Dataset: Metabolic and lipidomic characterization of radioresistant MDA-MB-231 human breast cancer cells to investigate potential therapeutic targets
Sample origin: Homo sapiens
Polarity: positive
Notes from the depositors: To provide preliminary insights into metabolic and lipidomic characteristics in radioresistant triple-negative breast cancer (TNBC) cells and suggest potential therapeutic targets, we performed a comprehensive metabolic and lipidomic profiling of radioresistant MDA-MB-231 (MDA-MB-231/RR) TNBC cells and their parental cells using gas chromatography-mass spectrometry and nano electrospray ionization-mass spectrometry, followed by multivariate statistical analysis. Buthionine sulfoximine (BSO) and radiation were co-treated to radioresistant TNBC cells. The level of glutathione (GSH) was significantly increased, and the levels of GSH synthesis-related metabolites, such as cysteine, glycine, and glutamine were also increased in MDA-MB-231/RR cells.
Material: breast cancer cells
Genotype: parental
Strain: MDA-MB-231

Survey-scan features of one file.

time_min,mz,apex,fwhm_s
1.57,784.9,3.5e4,8
1.57,563.5,2.7e4,4
1.57,532.1,2.4e4,5
1.57,794.8,2.2e4,3
1.57,1033.6,1.9e4,3
1.57,1129.5,1.8e4,5
1.57,1057.1,1.8e4,3
1.57,1043.5,1.7e4,2
1.58,895.7,2.7e4,7
1.58,627.1,2.3e4,1
1.58,831.1,2.0e4,19
1.58,641.9,2.0e4,3
1.58,522.2,1.9e4,9
1.58,817.4,3.4e4,4
1.58,596.0,2.3e4,4
1.58,833.2,2.1e4,1
1.58,612.9,2.1e4,2
1.58,599.1,1.9e4,4
1.58,638.7,1.9e4,4
1.58,612.7,2.9e4,13
1.58,832.9,2.7e4,11
1.58,814.9,2.4e4,11
1.58,835.3,2.4e4,6
1.58,842.8,2.2e4,9
1.58,1072.1,1.9e4,3
1.58,607.5,1.8e4,1
1.58,828.4,1.8e4,6
1.58,734.7,3.2e4,1
1.58,576.4,2.6e4,12
1.58,797.5,2.1e4,8
1.58,1037.5,1.7e4,4
1.58,1015.4,1.7e4,0
1.58,611.6,2.8e4,6
1.58,624.6,2.4e4,8
1.58,598.6,1.9e4,11
1.58,813.7,1.8e4,5
1.59,746.5,3.5e4,10
1.59,1040.4,2.2e4,2
1.59,812.0,2.0e4,4
1.59,624.9,2.4e4,10
1.59,706.6,2.4e4,4
1.59,762.7,2.4e4,4
1.59,624.2,1.9e4,7
1.59,628.1,1.8e4,4
1.59,758.9,3.4e4,10
1.59,832.7,2.9e4,5
1.59,985.2,2.5e4,1
1.59,684.3,2.2e4,2
1.59,896.3,1.8e4,6
1.59,734.5,3.3e4,7
1.59,820.7,2.3e4,1
1.59,564.2,2.1e4,11
1.59,748.5,2.0e4,10
1.59,776.6,2.0e4,11
1.59,1039.3,1.9e4,2
1.59,607.3,1.8e4,5
1.59,593.9,3.0e4,9
1.59,592.2,2.5e4,3
1.59,840.9,2.0e4,4
1.59,1035.0,1.9e4,2
1.59,579.8,1.9e4,8
1.59,814.5,1.9e4,6
1.59,896.9,1.8e4,10
1.59,920.5,1.8e4,1
1.60,596.7,1.7e4,6
1.60,532.2,2.7e4,3
1.60,784.1,2.1e4,1
1.60,1170.4,1.7e4,3
1.60,816.3,2.5e4,10
1.60,612.7,2.4e4,11
1.60,643.1,2.2e4,2
1.60,895.0,2.1e4,3
1.60,791.3,2.1e4,7
1.60,1008.7,2.0e4,1
1.60,763.0,2.0e4,2
1.60,633.2,1.9e4,3
1.60,606.3,1.9e4,1
1.60,657.0,1.9e4,2
1.60,504.6,1.9e4,4
1.60,1020.9,1.9e4,3
1.60,810.2,1.7e4,2
1.60,824.9,2.9e4,3
1.60,790.5,2.6e4,6
1.60,758.1,2.3e4,6
1.60,718.5,2.3e4,9
1.60,614.6,2.1e4,4
1.60,677.0,2.0e4,4
1.60,944.3,1.9e4,1
1.61,1040.6,2.4e4,1
1.61,585.3,2.2e4,8
1.61,680.3,2.0e4,2
1.61,824.3,2.0e4,5
1.61,1056.6,1.9e4,3
1.61,794.6,2.0e4,3
1.61,1168.3,2.5e4,3
1.61,633.4,1.9e4,3
1.61,624.8,2.4e4,3
1.61,508.6,2.3e4,7
1.61,808.5,2.3e4,3
1.61,706.5,2.3e4,3
1.61,799.2,2.2e4,6
1.61,783.7,2.2e4,10
1.61,1041.7,1.9e4,7
1.61,748.4,1.9e4,9
1.61,629.0,1.7e4,7
1.61,1088.6,1.7e4,1
1.62,640.9,2.3e4,17
1.62,810.8,2.1e4,1
1.62,703.7,1.8e4,2
1.62,984.7,1.8e4,1
1.62,830.7,1.8e4,10
1.62,929.0,1.7e4,1
1.62,1035.9,2.6e4,15
1.62,814.5,2.5e4,2
1.62,640.6,2.2e4,3
1.62,816.5,2.0e4,1
1.62,720.0,1.7e4,1
1.62,532.2,3.0e4,7
1.62,812.5,2.1e4,14
1.62,607.1,2.0e4,6
1.62,763.6,1.9e4,6
1.62,639.2,1.8e4,6
1.62,1008.9,2.4e4,1
1.62,625.3,2.4e4,5
1.62,1035.2,2.1e4,7
1.62,612.4,2.1e4,6
1.62,522.3,1.8e4,7
1.62,639.9,1.8e4,8
1.63,832.6,2.4e4,1
1.63,732.0,2.1e4,1
1.63,730.6,2.1e4,7
1.63,986.1,1.8e4,4
1.63,1008.4,1.8e4,3
1.63,596.3,1.8e4,5
1.63,844.3,1.7e4,2
1.63,759.9,3.1e4,1
1.63,564.1,2.5e4,7
1.63,776.0,2.4e4,8
1.63,796.7,2.2e4,14
1.63,580.0,2.1e4,6
1.63,631.0,1.9e4,8
1.63,590.9,1.9e4,14
1.63,1168.5,1.9e4,3
1.63,1041.4,1.8e4,3
1.63,849.6,1.8e4,1
1.63,608.3,2.7e4,2
1.63,641.6,2.2e4,13
1.63,734.5,3.3e4,7
1.63,774.9,2.3e4,11
1.63,825.2,2.1e4,5
1.63,944.0,1.9e4,7
1.63,625.8,1.8e4,2
1.63,680.1,1.7e4,3
1.63,522.8,1.7e4,2
1.63,533.2,1.7e4,5
1.63,750.5,1.7e4,3
1.63,595.3,3.3e4,3
1.63,1059.6,2.1e4,2
1.63,1044.9,1.8e4,4
1.63,1038.4,1.8e4,4
1.64,806.4,2.4e4,12
1.64,824.7,2.0e4,5
1.64,537.3,1.9e4,2
1.64,842.0,1.9e4,1
1.64,985.8,1.8e4,4
1.64,532.0,2.2e4,1
1.64,537.1,2.0e4,7
1.64,623.6,1.7e4,5
1.64,1055.2,1.7e4,1
1.64,746.8,2.8e4,2
1.64,626.6,2.4e4,5
1.64,770.5,2.2e4,6
1.64,1169.2,2.0e4,2
1.64,613.9,2.0e4,7
1.64,1056.9,1.9e4,3
1.64,581.0,1.7e4,8
1.64,823.2,2.3e4,7
1.64,810.6,2.2e4,8
1.64,623.9,2.1e4,4
1.64,822.5,1.9e4,1
1.64,632.9,1.9e4,2
1.64,1055.7,1.7e4,4
1.64,733.6,3.1e4,6
1.64,576.3,2.6e4,8
1.64,640.1,2.2e4,8
1.64,622.8,2.1e4,4
1.64,791.4,1.8e4,3
1.65,611.2,3.5e4,2
1.65,789.6,3.5e4,4
1.65,719.9,3.0e4,1
1.65,821.1,2.7e4,7
1.65,591.9,2.3e4,5
1.65,798.9,2.1e4,8
1.65,795.5,1.9e4,1
1.65,626.7,2.8e4,6
1.65,808.6,2.2e4,6
1.65,684.2,1.9e4,2
1.65,792.3,1.8e4,2
1.65,590.7,1.7e4,1
1.65,1009.6,3.3e4,2
1.65,985.4,2.6e4,9
1.65,747.5,2.7e4,4
1.65,613.1,2.6e4,11
1.65,825.8,2.0e4,9
1.65,778.2,2.0e4,5
1.65,578.1,2.8e4,5
1.65,1014.7,2.1e4,4
1.65,791.1,2.0e4,2
1.65,763.4,1.7e4,9
1.66,607.3,2.0e4,6
1.66,797.7,1.9e4,5
1.66,1039.4,1.7e4,1
1.66,828.9,1.7e4,3
1.66,608.3,3.2e4,4
1.66,508.9,1.9e4,1
1.66,754.5,1.7e4,2
1.66,782.5,2.9e4,7
1.66,799.0,2.2e4,1
1.66,806.6,2.2e4,9
1.66,613.1,1.9e4,1
1.66,596.7,1.7e4,11
1.66,813.3,1.7e4,3
1.66,585.1,3.1e4,5
1.66,615.0,2.5e4,6
1.66,734.8,2.3e4,2
1.66,776.3,2.2e4,2
1.66,1034.9,2.0e4,1
1.66,1041.0,1.7e4,3
1.66,625.0,2.5e4,2
1.66,629.1,2.2e4,3
1.66,1168.4,2.1e4,5
1.66,776.9,2.1e4,7
1.67,794.4,2.2e4,14
1.67,480.6,2.0e4,3
1.67,809.1,2.0e4,3
1.67,594.2,3.3e4,12
1.67,1013.8,3.2e4,4
1.67,895.3,2.6e4,8
1.67,774.9,2.6e4,18
1.67,809.6,2.2e4,6
1.67,831.3,2.1e4,3
1.67,774.4,2.0e4,5
1.67,585.4,2.0e4,1
1.67,814.5,2.0e4,5
1.67,783.3,1.8e4,1
1.67,792.5,1.8e4,7
1.67,610.2,2.9e4,2
1.67,759.7,2.7e4,1
1.67,1037.5,2.0e4,3
1.67,522.9,1.8e4,3
1.67,1009.5,3.2e4,12
1.67,833.1,2.6e4,9
1.67,834.4,2.2e4,15
1.67,1072.3,1.8e4,3
1.67,1008.9,3.1e4,2
1.67,796.3,2.7e4,2
1.67,705.0,2.1e4,1
1.67,796.7,1.9e4,4
1.67,744.7,1.8e4,1
1.67,1129.7,1.7e4,4
1.67,773.1,1.7e4,5
1.67,773.4,1.7e4,2
1.67,846.9,1.7e4,1
1.68,593.0,3.2e4,10
1.68,733.7,2.9e4,4
1.68,832.6,2.6e4,5
1.68,783.7,2.4e4,9
1.68,733.1,2.2e4,1
1.68,622.8,1.8e4,11
1.68,532.1,2.7e4,10
1.68,835.2,2.3e4,9
1.68,537.4,2.0e4,3
1.68,809.8,1.9e4,3
1.68,766.5,2.3e4,4
1.68,791.1,1.7e4,9
1.68,724.6,1.7e4,1
1.68,1040.2,1.7e4,1
1.68,592.9,3.5e4,7
1.68,1034.9,2.4e4,1
1.68,641.2,2.0e4,4
1.68,794.7,1.7e4,1
1.69,799.5,2.6e4,10
1.69,1168.5,2.4e4,3
1.69,641.3,1.9e4,5
1.69,504.7,1.8e4,4
1.69,687.4,1.8e4,3
1.69,826.3,1.7e4,5
1.69,638.8,1.8e4,2
1.69,1014.3,2.9e4,10
1.69,508.7,2.2e4,3
1.69,734.1,1.8e4,1
1.69,824.9,2.2e4,4
1.69,585.1,2.1e4,11
1.69,1008.3,1.9e4,1
1.69,1038.6,1.9e4,3
1.69,598.3,1.7e4,6
1.69,1059.0,1.7e4,2
1.69,622.7,1.7e4,2
1.69,609.9,3.2e4,14
1.69,812.5,2.5e4,5
1.69,808.6,2.4e4,7
1.69,719.3,2.4e4,9
1.69,733.1,2.1e4,1
1.70,592.7,3.0e4,1
1.70,805.8,2.1e4,10
1.70,640.7,2.0e4,4
1.70,798.4,1.9e4,1
1.70,677.3,1.9e4,1
1.70,684.1,1.8e4,1
1.70,790.2,2.4e4,5
1.70,793.3,2.2e4,2
1.70,582.7,1.8e4,3
1.70,620.7,1.8e4,1
1.70,782.6,3.1e4,4
1.70,810.5,2.5e4,5
1.70,810.6,2.5e4,5
1.70,1035.8,2.4e4,2
1.70,734.9,2.0e4,2
1.70,705.4,1.8e4,8
1.70,769.5,1.8e4,4
1.70,732.0,1.7e4,1
1.70,597.0,1.7e4,4
1.70,607.4,2.7e4,19
1.70,504.5,2.5e4,8
1.70,815.8,2.4e4,6
1.70,614.9,2.3e4,3
1.70,1027.6,2.3e4,2
1.70,703.5,2.2e4,10
1.70,821.3,2.1e4,4
1.70,617.0,1.8e4,7
1.70,1034.5,1.8e4,9
1.70,1014.0,2.1e4,1
1.70,835.2,1.9e4,3
1.70,1034.0,1.7e4,1
1.71,595.3,3.4e4,3
1.71,816.7,2.9e4,12
1.71,707.6,2.2e4,3
1.71,1039.2,2.1e4,2
1.71,747.5,2.0e4,4
1.71,631.1,1.9e4,12
1.71,762.7,2.3e4,1
1.71,1009.9,2.1e4,1
1.71,1042.4,1.7e4,1
1.71,758.2,2.7e4,3
1.71,1042.7,2.1e4,0
1.71,641.7,1.9e4,6
1.71,792.4,1.8e4,3
1.71,600.2,1.7e4,6
1.71,1009.3,3.5e4,4
1.71,611.4,3.1e4,4
1.71,1036.9,2.3e4,6
1.71,622.6,2.0e4,4
1.71,806.8,1.8e4,9
1.71,564.1,2.7e4,2
1.71,825.1,2.4e4,5
1.71,1034.3,2.0e4,8
1.71,749.6,2.0e4,1
1.71,794.5,2.0e4,8
1.71,522.9,1.9e4,9
1.71,825.3,1.8e4,3
1.71,642.9,1.8e4,4
1.72,718.4,2.7e4,7
1.72,986.5,2.6e4,5
1.72,775.4,2.5e4,1
1.72,704.6,2.1e4,7
1.72,894.9,1.8e4,4
1.72,1043.9,1.8e4,11
1.72,777.3,1.7e4,8
1.72,734.5,2.9e4,6
1.72,624.9,2.6e4,1
1.72,1039.4,2.0e4,9
1.72,615.4,1.9e4,1
1.72,824.0,1.8e4,19
1.72,815.0,3.2e4,15
1.72,1036.7,2.4e4,12
1.72,591.0,2.3e4,11
1.72,826.4,1.8e4,13
1.72,1040.1,1.8e4,2
1.72,523.2,1.7e4,2
1.72,832.4,3.2e4,3
1.72,985.5,3.1e4,1
1.72,532.3,2.8e4,4
1.72,842.9,1.9e4,8
1.72,584.7,1.8e4,3
1.72,592.4,3.0e4,4
1.72,608.2,2.8e4,2
1.72,904.2,1.7e4,1
1.73,903.6,3.0e4,0
1.73,718.5,2.6e4,8
1.73,508.7,2.6e4,8
1.73,624.2,2.4e4,3
1.73,1055.4,2.2e4,4
1.73,704.5,2.1e4,11
1.73,757.8,1.7e4,4
1.73,1043.4,1.7e4,5
1.73,733.5,2.8e4,6
1.73,768.5,2.6e4,5
1.73,834.0,1.8e4,1
1.73,1025.3,1.8e4,2
1.73,1015.4,1.8e4,1
